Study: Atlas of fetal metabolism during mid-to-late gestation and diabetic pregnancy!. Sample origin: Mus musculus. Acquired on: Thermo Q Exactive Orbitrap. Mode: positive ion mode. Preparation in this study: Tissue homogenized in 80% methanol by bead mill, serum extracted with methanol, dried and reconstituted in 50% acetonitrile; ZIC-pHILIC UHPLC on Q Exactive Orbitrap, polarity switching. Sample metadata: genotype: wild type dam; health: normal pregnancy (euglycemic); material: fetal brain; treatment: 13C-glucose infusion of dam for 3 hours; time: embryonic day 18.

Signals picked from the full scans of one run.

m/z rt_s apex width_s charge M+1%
590.357 82 4.1e5 9 - -
504.321 85 6.6e6 15 1 30
836.539 85 6.4e5 21 1 57
904.586 85 2.4e5 27 - -
654.328 88 2.9e6 15 1 38
832.580 88 1.0e6 18 1 48
638.334 88 8.6e5 15 1 44
764.518 88 6.8e5 21 1 62
680.477 88 4.2e5 15 1 50
447.344 88 3.7e5 18 - -
769.567 88 2.9e5 24 - -
902.576 88 2.9e5 21 - -
792.548 88 2.5e5 24 - -
71.085 88 2.4e5 18 - -
740.518 88 2.1e5 27 - -
732.550 91 2.0e7 27 1 45
419.313 91 1.1e7 21 1 29
782.565 91 5.0e6 24 1 51
730.534 91 4.3e6 27 1 50
806.565 91 3.2e6 21 1 51
808.580 91 2.6e6 24 1 47
786.596 91 1.6e6 27 1 52
780.550 91 1.6e6 24 1 49
810.596 91 1.3e6 24 1 51
502.314 91 1.2e6 24 1 29
81.394 91 1.1e6 21 - -
338.340 91 1.1e6 27 1 23
756.549 91 1.0e6 27 1 46
804.549 91 9.6e5 24 1 56
728.519 91 7.3e5 24 1 47
834.595 91 6.0e5 24 1 73
433.329 91 5.3e5 21 - -
405.298 91 5.0e5 18 - -
918.572 91 4.8e5 15 1 60
778.534 91 4.5e5 24 1 63
282.345 91 4.4e5 21 - -
536.163 91 4.3e5 18 - -
748.523 91 4.3e5 21 1 52
84.284 91 4.0e5 12 - -
149.023 91 3.7e5 21 - -
323.304 91 3.7e5 30 - -
532.382 91 3.2e5 18 - -
466.173 91 3.2e5 24 - -
391.282 91 3.1e5 27 - -
84.620 91 3.1e5 27 - -
718.535 91 3.0e5 27 - -
408.366 91 2.9e5 18 - -
86.951 91 2.8e5 21 - -
199.168 91 2.6e5 27 - -
452.392 91 2.3e5 18 - -
78.279 91 2.3e5 21 - -
384.770 91 2.1e5 27 - -
81.170 91 2.1e5 24 - -
284.293 94 1.4e7 33 1 19
760.581 94 1.3e7 27 1 47
758.565 94 6.2e6 24 1 48
706.534 94 5.0e6 24 1 43
704.518 94 4.5e6 21 1 44
310.309 94 2.2e6 30 1 26
591.579 94 2.2e6 24 1 46
619.610 94 1.2e6 21 1 49
678.503 94 1.1e6 24 1 47
593.595 94 9.4e5 24 1 44
563.511 94 9.1e5 21 - -
170.117 94 7.1e5 24 - -
280.278 94 7.0e5 12 - -
754.534 94 6.9e5 24 1 63
84.508 94 6.8e5 27 - -
312.324 94 6.0e5 24 1 32
702.503 94 4.8e5 18 1 43
81.505 94 4.5e5 24 - -
438.377 94 4.4e5 18 - -
198.184 94 4.2e5 30 - -
703.571 94 4.0e5 30 - -
563.198 94 3.9e5 15 - -
488.356 94 3.5e5 21 - -
301.320 94 3.5e5 33 - -
71.085 94 3.4e5 21 - -
482.403 94 3.2e5 24 - -
396.309 94 3.1e5 27 - -
279.158 94 3.0e5 52 - -
790.533 94 2.7e5 30 - -
364.340 94 2.7e5 18 - -
304.247 94 2.7e5 33 - -
283.156 94 2.6e5 27 - -
444.330 94 2.5e5 27 - -
282.654 94 2.5e5 18 - -
156.138 94 2.5e5 39 - -
153.090 94 2.5e5 21 - -
611.533 94 2.3e5 24 - -
746.565 94 2.3e5 33 - -
78.503 94 2.1e5 24 - -
570.454 94 2.1e5 24 - -
563.634 94 2.1e5 30 - -
356.277 94 2.1e5 18 - -
282.277 97 4.4e8 33 1 20
563.548 97 2.0e8 24 1 39
280.262 97 1.1e8 27 1 20
561.533 97 4.1e7 24 1 40
299.304 97 2.0e7 33 1 22
565.562 97 1.9e7 24 1 37
297.288 97 1.1e7 30 1 19
298.272 97 5.0e6 21 1 20
263.236 97 3.7e6 27 1 21
559.517 97 2.7e6 24 1 37
265.251 97 2.5e6 30 1 18
140.885 97 4.3e5 24 - -
394.350 97 4.0e5 18 - -
188.127 97 3.8e5 24 - -
341.314 97 3.8e5 24 - -
243.182 97 3.7e5 21 - -
563.908 97 3.2e5 15 - -
350.325 97 3.0e5 21 - -
170.153 97 3.0e5 36 - -
347.289 97 2.8e5 27 - -
589.563 97 2.8e5 24 - -
212.200 97 2.8e5 27 - -
400.304 97 2.6e5 24 - -
226.215 97 2.5e5 24 - -
305.263 97 2.4e5 45 - -
70.065 97 2.3e5 30 - -
676.489 97 2.2e5 18 - -
295.273 97 2.1e5 24 - -
537.533 100 2.4e7 27 1 37
256.262 100 2.2e7 33 1 17
404.205 100 4.3e6 24 1 28
278.247 100 3.8e6 24 1 19
296.257 100 3.5e6 24 1 20
535.517 100 2.6e6 21 1 43
228.231 100 1.7e6 27 1 15
387.178 100 1.5e6 21 1 26
294.241 100 1.3e6 21 - -
511.517 100 1.1e6 27 1 39
282.155 100 1.0e6 21 2 25
70.569 100 7.8e5 33 - -
245.225 100 7.3e5 30 - -
247.241 100 7.2e5 33 1 19
563.394 100 6.6e5 15 1 43
280.208 100 5.4e5 33 - -
302.244 100 4.8e5 43 - -
282.238 100 4.0e5 18 - -
184.169 100 3.8e5 27 - -
270.241 100 3.6e5 21 - -
325.319 100 3.5e5 35 - -
83.085 100 3.3e5 24 - -
273.289 100 3.3e5 27 - -
387.191 100 2.8e5 27 - -
526.290 100 2.7e5 24 - -
281.900 100 2.3e5 42 - -
141.136 100 2.1e5 21 - -
282.223 103 2.3e6 21 1 17
509.501 103 1.4e6 24 1 42
522.353 103 9.7e5 24 1 31
282.242 103 9.5e5 35 - -
481.470 103 6.3e5 21 1 37
191.163 103 5.8e5 21 - -
282.303 103 5.2e5 30 - -
316.283 103 5.0e5 24 - -
282.317 103 4.8e5 24 - -
419.168 103 4.8e5 18 - -
482.322 103 4.7e5 21 - -
312.251 103 4.2e5 27 - -
540.552 103 4.1e5 30 - -
276.231 103 3.8e5 27 - -
314.267 103 3.6e5 24 - -
142.122 103 3.4e5 39 - -
320.254 103 3.1e5 21 - -
310.236 103 3.0e5 24 - -
404.217 103 3.0e5 24 - -
316.319 103 2.7e5 30 - -
420.199 103 2.7e5 12 - -
158.153 103 2.5e5 18 - -
704.570 103 2.3e5 21 - -
280.388 103 2.2e5 24 - -
258.278 106 8.7e6 21 1 18
163.132 106 6.3e6 18 1 9
496.337 106 5.8e6 24 1 27
180.158 106 1.9e6 18 - -
524.369 106 1.6e6 21 1 29
288.288 106 1.2e6 27 1 21
282.247 106 8.5e5 21 - -
200.200 106 7.9e5 24 1 21
186.148 106 6.0e5 24 - -
282.252 106 5.4e5 33 - -
282.339 106 4.9e5 15 - -
292.239 106 4.6e5 18 - -
454.291 106 3.9e5 18 - -
209.153 106 2.3e5 21 - -
400.340 106 2.2e5 18 - -
91.286 106 2.2e5 30 - -
282.231 109 1.0e6 39 - -
227.163 109 6.4e5 15 - -
494.322 109 3.9e5 21 - -
280.215 109 3.0e5 42 - -
212.163 109 2.3e5 21 - -
230.247 112 1.7e7 18 1 14
172.132 112 2.0e6 30 1 10
282.150 112 8.6e5 12 - -
264.208 112 5.1e5 15 - -
344.226 112 5.1e5 12 - -
